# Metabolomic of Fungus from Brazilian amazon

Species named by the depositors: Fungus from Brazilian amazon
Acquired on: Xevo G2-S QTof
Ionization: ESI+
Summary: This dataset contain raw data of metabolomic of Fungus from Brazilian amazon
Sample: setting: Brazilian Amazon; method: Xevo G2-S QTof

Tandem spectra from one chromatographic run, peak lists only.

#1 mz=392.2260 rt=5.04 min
top, above 50% of base peak: 299.1653 392.2261
high, 20-50%: 109.0999 209.1123
mid, 5-20%: 105.0693 118.0636 127.1093 133.0990 151.1093 187.1306 206.1039 290.1579 300.1582
low, below 5%: 110.1041

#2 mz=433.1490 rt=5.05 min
top, above 50% of base peak: 433.1455
low, below 5%: 229.0956 247.1060

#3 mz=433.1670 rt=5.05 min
top, above 50% of base peak: 339.1086 340.1151
high, 20-50%: 167.0589 185.0690 325.0932 326.0992 327.1095 375.1672 420.1420
mid, 5-20%: 405.1554

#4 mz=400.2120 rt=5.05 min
top, above 50% of base peak: 109.0995
high, 20-50%: 107.0481 133.0981 152.9984 199.0396
mid, 5-20%: 105.0697 127.1093 144.9551 156.9925 165.0350 174.0706 205.0289 209.0653 241.0489

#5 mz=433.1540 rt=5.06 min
top, above 50% of base peak: 433.1540
low, below 5%: 167.0583 185.0695 187.0887 325.0945 326.1043 327.1123 339.1127 340.1177 341.1229 375.1680 376.1743 405.1628 420.1468

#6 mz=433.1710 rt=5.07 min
top, above 50% of base peak: 107.0477 167.0596 185.0697 339.1124 340.1170
high, 20-50%: 298.1080 309.1000 311.1151 312.1218 325.0959 326.0993 327.1104 338.1035 405.1590

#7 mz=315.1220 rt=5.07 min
top, above 50% of base peak: 315.1186
high, 20-50%: 297.1078
mid, 5-20%: 279.0970 298.1113
low, below 5%: 253.1189 299.1162 299.1661 299.1960

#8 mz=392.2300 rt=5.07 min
top, above 50% of base peak: 320.9901 333.2304
high, 20-50%: 109.0970 209.1108 225.0739 297.1763 298.0603 316.1943
mid, 5-20%: 121.0950 145.0964 197.1248 224.1271 321.9978 351.0183

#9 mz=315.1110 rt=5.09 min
top, above 50% of base peak: 102.0319 165.0658 190.0723 203.0292
high, 20-50%: 153.0157 166.0721 179.0815 180.0898 189.0662 194.0679 203.0818 207.0737 215.0828 218.0667

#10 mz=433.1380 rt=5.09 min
top, above 50% of base peak: 147.0912 360.6576 396.1423 419.2412

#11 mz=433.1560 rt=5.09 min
top, above 50% of base peak: 433.1551
low, below 5%: 107.0480 121.0645 121.0686 121.1063 162.0572 247.0961 273.1426 276.0888 289.1124 330.1064 331.0875 373.1607 415.1382

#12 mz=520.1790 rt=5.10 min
top, above 50% of base peak: 276.0715 294.0821
high, 20-50%: 277.0777 295.0843
mid, 5-20%: 153.0572 235.0969 238.0166 268.1006 312.0940 370.1155 424.1626 442.1721 445.1217 446.1329

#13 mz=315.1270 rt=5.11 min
top, above 50% of base peak: 251.1053 279.1028 285.0401 313.0313
high, 20-50%: 179.0323 209.0934 219.0756 223.0743 223.1099 233.0930 237.0882 250.0656 257.0474 261.0936

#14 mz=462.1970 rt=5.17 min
top, above 50% of base peak: 314.0449 370.1072
high, 20-50%: 286.0504 315.0485
mid, 5-20%: 287.0542 288.0648 316.0581 327.0884 328.0621 342.1118 343.1154 356.0906 371.1106 372.1095

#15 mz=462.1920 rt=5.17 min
top, above 50% of base peak: 462.1882
low, below 5%: 412.1508 444.1781

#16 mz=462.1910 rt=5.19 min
top, above 50% of base peak: 462.1924
low, below 5%: 102.0327 205.0836 412.1559 444.1833

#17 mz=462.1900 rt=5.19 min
top, above 50% of base peak: 462.1919
high, 20-50%: 444.1814
mid, 5-20%: 370.1080 388.1190 412.1550 426.1694 427.1741 445.1844
low, below 5%: 389.1216 396.1781 411.2007 413.1605 414.1637 446.1822

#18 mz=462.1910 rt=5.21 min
top, above 50% of base peak: 462.1914
high, 20-50%: 102.0329 444.1812
mid, 5-20%: 370.1084 388.1193 412.1555 426.1703 445.1857
low, below 5%: 121.0648 225.0215 396.1748 413.1590 427.1736 446.1853

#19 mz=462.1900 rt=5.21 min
top, above 50% of base peak: 370.1065 426.1675
high, 20-50%: 371.1085 427.1722 444.1790
mid, 5-20%: 121.0655 314.0438 316.0582 342.1118 359.1129 372.1212 388.1156 389.1236 428.1610

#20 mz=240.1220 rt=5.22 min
top, above 50% of base peak: 194.0962
high, 20-50%: 121.0284 195.1017 212.1093
mid, 5-20%: 121.0640 177.0555 183.0842 184.0856 196.1145 212.0801 223.0758 224.1055 224.1125 227.0611

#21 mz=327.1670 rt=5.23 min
top, above 50% of base peak: 177.0552
high, 20-50%: 107.0494 121.0649 162.0312 175.0757
mid, 5-20%: 129.0698 131.0491 147.0806 149.0595 160.0519 178.0585 207.1019 211.0758 239.0712

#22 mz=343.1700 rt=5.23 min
top, above 50% of base peak: 231.1012
high, 20-50%: 249.1115 325.1427 326.1488
mid, 5-20%: 107.0487 121.0642 199.0751 205.0854 232.1049 250.1149 269.0802 327.1547
low, below 5%: 177.0536 283.0953

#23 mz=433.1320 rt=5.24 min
top, above 50% of base peak: 153.0550 193.0869 208.1103
high, 20-50%: 359.0584
mid, 5-20%: 152.0481 154.0608 179.0702 207.0120 209.0263 209.1137 273.0592 301.0545 333.0810 344.0890

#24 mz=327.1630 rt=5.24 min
top, above 50% of base peak: 107.0496 121.0652 162.0317
high, 20-50%: 129.0698 131.0494 177.0551
mid, 5-20%: 103.0546 105.0700 134.0364 147.0806 160.0523 163.0356 165.0701 175.0761

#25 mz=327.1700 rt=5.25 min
top, above 50% of base peak: 177.0556 207.1028 295.1348
high, 20-50%: 233.1183 271.0980 296.1378
mid, 5-20%: 107.0495 121.0650 163.1122 175.0760 178.0586 208.1059 234.1214 239.0713

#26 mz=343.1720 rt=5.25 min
top, above 50% of base peak: 177.0548 199.0759 231.1019 269.0818 270.0879 326.1519
high, 20-50%: 107.0493 121.0284 171.0809 173.0601 187.0759 251.0713 257.0824 327.1565

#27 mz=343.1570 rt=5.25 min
top, above 50% of base peak: 107.0491 177.0548 254.0580
high, 20-50%: 121.0284 121.0646 145.0640 161.0579 187.0751 199.0752 223.0742 239.0704 253.0849 255.0628 269.0802

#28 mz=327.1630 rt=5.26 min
top, above 50% of base peak: 177.0523 207.0988 295.1293
high, 20-50%: 233.1140 271.0929 296.1323
mid, 5-20%: 107.0474 163.1089 175.0728 178.0554 208.1019 234.1168 239.0669
low, below 5%: 272.0959

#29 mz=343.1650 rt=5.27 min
top, above 50% of base peak: 107.0472 177.0516 254.0534
high, 20-50%: 121.0254 121.0627 269.0769
mid, 5-20%: 131.0463 145.0623 159.0778 173.0563 175.0728 223.0714 239.0661 255.0583

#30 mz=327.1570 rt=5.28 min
top, above 50% of base peak: 177.0502
high, 20-50%: 175.0708 207.0964 239.0643 295.1257
mid, 5-20%: 107.0463 121.0616 147.0762 178.0533 201.0852 208.0996 240.0680 271.0896 296.1290

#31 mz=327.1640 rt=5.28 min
top, above 50% of base peak: 177.0525
high, 20-50%: 107.0478 121.0632 147.0782 162.0289 175.0730
mid, 5-20%: 129.0678 131.0471 149.0576 160.0492 178.0557 207.0988 211.0722 239.0672

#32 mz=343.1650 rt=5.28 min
top, above 50% of base peak: 231.0996
high, 20-50%: 249.1098 325.1406 326.1466
mid, 5-20%: 107.0482 177.0513 199.0718 205.0819 232.1029 250.1126 269.0780 327.1526
low, below 5%: 283.0944 293.1144

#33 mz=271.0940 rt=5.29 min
top, above 50% of base peak: 177.0529
high, 20-50%: 107.0485
mid, 5-20%: 121.0631 162.0287 178.0561
low, below 5%: 183.0786 211.0744 239.0669 253.0843

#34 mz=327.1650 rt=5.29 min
top, above 50% of base peak: 177.0526
high, 20-50%: 107.0479 121.0633 147.0786 162.0288 175.0735
mid, 5-20%: 129.0679 131.0472 147.0427 160.0496 178.0562 207.0985 211.0736 239.0678

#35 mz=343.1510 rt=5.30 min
top, above 50% of base peak: 231.0989 343.1490
high, 20-50%: 249.1089 325.1390 326.1459
mid, 5-20%: 107.0471 177.0521 219.0985 232.1032 250.1110 251.1244 269.0775 305.0965 327.1526

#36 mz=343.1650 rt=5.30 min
top, above 50% of base peak: 107.0478 177.0524 269.0774 270.0832 326.1463
high, 20-50%: 121.0276 121.0634 178.0572 187.0721 199.0718 231.0982 257.0770 271.0918
mid, 5-20%: 171.0770

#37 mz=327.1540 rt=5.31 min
top, above 50% of base peak: 107.0474 121.0626 162.0291 177.0517
high, 20-50%: 102.0331 129.0674 160.0498 165.0686
mid, 5-20%: 105.0683 119.0829 131.0468 134.0343 147.0786 175.0735

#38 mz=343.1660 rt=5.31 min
top, above 50% of base peak: 231.0989 251.1247 325.1391 327.1549
high, 20-50%: 177.0524 201.0886 219.0983 249.1089 295.1288 326.1436
mid, 5-20%: 121.0625 207.0984 232.1040 271.0916

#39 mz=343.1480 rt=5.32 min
top, above 50% of base peak: 177.0499
high, 20-50%: 107.0466 147.0393 175.0706 201.0859 239.0640 269.0747
mid, 5-20%: 121.0616 147.0754 178.0551 199.0715 207.0957 270.0792 271.0880

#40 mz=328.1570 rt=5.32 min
top, above 50% of base peak: 107.0462 121.0600 177.0497
high, 20-50%: 162.0297 175.0705 176.0744 178.0531 211.0438 315.0425
mid, 5-20%: 129.0670 147.0788 148.0814 211.0682 239.0641

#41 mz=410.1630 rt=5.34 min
top, above 50% of base peak: 335.0799
high, 20-50%: 320.0568 336.0851
mid, 5-20%: 121.0640 248.0716 275.0602 292.0630 303.0531 304.0631 307.0849 318.0782 321.0609 334.0732 337.0861

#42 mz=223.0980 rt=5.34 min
top, above 50% of base peak: 115.0529
high, 20-50%: 116.0619 117.0700 128.0610 141.0679 152.0622 180.0819
mid, 5-20%: 105.0725 121.0674 123.0486 127.0528 151.0520 165.0656 176.0608

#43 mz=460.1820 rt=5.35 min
top, above 50% of base peak: 460.1828
mid, 5-20%: 415.1364
low, below 5%: 107.0532 121.0280 137.0586 205.0884 345.1506 442.1656 443.1310 446.0873

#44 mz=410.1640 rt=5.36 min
top, above 50% of base peak: 292.0584 320.0555
high, 20-50%: 220.0743 247.0637 248.0710 264.0643 274.0489 293.0630 304.0588 335.0776
mid, 5-20%: 192.0802 194.0591 275.0553 306.0751

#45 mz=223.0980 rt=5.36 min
top, above 50% of base peak: 223.0945
high, 20-50%: 141.9567 173.0578 191.0695 205.0842
mid, 5-20%: 121.0644 143.9595 145.0628 163.0744 169.0456 174.0609 177.0886 192.0742 206.0869

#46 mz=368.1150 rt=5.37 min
top, above 50% of base peak: 194.0260
high, 20-50%: 151.0072 166.0315 179.0028
mid, 5-20%: 136.0199 148.0160 148.0226 177.0246 180.0087 181.0177 195.0329 208.0423 217.1022 250.0876

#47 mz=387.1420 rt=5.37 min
top, above 50% of base peak: 309.1115 327.1224 369.1319 387.1432
high, 20-50%: 370.1346
mid, 5-20%: 283.0957 291.0999 310.1154 328.1253 371.1406

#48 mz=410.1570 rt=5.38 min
top, above 50% of base peak: 335.0805
high, 20-50%: 292.0627 320.0549 336.0827
mid, 5-20%: 107.0520 121.0656 248.0705 275.0575 276.0671 304.0553 307.0878 318.0772 334.0739 337.0706

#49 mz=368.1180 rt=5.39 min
top, above 50% of base peak: 166.0319 194.0272
high, 20-50%: 102.0341 110.0193 179.0029 202.0780
mid, 5-20%: 111.0220 148.0212 151.0080 177.0228 181.0213 195.0322 216.0993 250.0892

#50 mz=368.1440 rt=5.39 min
top, above 50% of base peak: 194.0283 250.0903 309.1139
mid, 5-20%: 195.0320 251.0944 291.1031 310.1162
low, below 5%: 252.0890 327.1241

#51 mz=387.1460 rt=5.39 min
top, above 50% of base peak: 265.0890 273.0937
high, 20-50%: 245.0986 274.0972 283.0991 291.1052
mid, 5-20%: 217.1036 235.0775 237.0950 253.0892 255.0832 263.1090 266.0919 292.1073

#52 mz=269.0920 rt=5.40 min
top, above 50% of base peak: 140.0489 167.0596
high, 20-50%: 185.0710
mid, 5-20%: 115.0521 141.0500 168.0629 169.0752 202.0760 205.0738 206.0829 215.0839 226.0760
low, below 5%: 105.0685

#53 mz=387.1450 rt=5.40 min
top, above 50% of base peak: 369.1342 387.1446
high, 20-50%: 309.1127 327.1224 370.1374
mid, 5-20%: 102.0340 111.0205 283.0957 310.1166 328.1277 371.1395
low, below 5%: 110.0188 291.1015

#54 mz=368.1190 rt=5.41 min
top, above 50% of base peak: 194.0308
high, 20-50%: 195.0342 273.0979
mid, 5-20%: 160.0803 166.0348 179.0072 209.0629 217.1058 235.0796 245.1016 250.0931 265.0942 274.0991 296.0732

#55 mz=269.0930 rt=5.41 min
top, above 50% of base peak: 140.0515 167.0637
high, 20-50%: 185.0743
mid, 5-20%: 107.0517 115.0559 168.0662 169.0655 169.0787 186.0761 206.0856
low, below 5%: 117.0714 132.0817 152.0634 202.0802

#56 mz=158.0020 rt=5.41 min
top, above 50% of base peak: 106.9931
high, 20-50%: 158.0037
mid, 5-20%: 119.0885 125.0006 125.0066 130.0085

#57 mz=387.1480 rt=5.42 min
top, above 50% of base peak: 291.1077 309.1184
high, 20-50%: 102.0353 273.0962 283.1021
mid, 5-20%: 110.0220 111.0223 121.0669 271.1035 274.1000 284.1064 292.1107 310.1221 327.1309

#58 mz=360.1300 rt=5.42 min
top, above 50% of base peak: 273.0485 286.0566 287.0632 360.1293
high, 20-50%: 121.0655 300.0718 342.1206
mid, 5-20%: 102.0349 156.0659 258.0569 269.0511 272.0399 274.0519 301.0744

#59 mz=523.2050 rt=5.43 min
top, above 50% of base peak: 523.2107
low, below 5%: 463.1855 483.0597 486.0456 505.2000 506.1963 506.2093 506.2418 507.1999 516.7169

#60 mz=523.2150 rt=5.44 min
top, above 50% of base peak: 446.1898 488.2024
high, 20-50%: 102.0370 111.0235 373.1217 428.1764 447.1954 464.1988 476.1697 489.2072
mid, 5-20%: 110.0233 120.0268 208.1156 317.0586
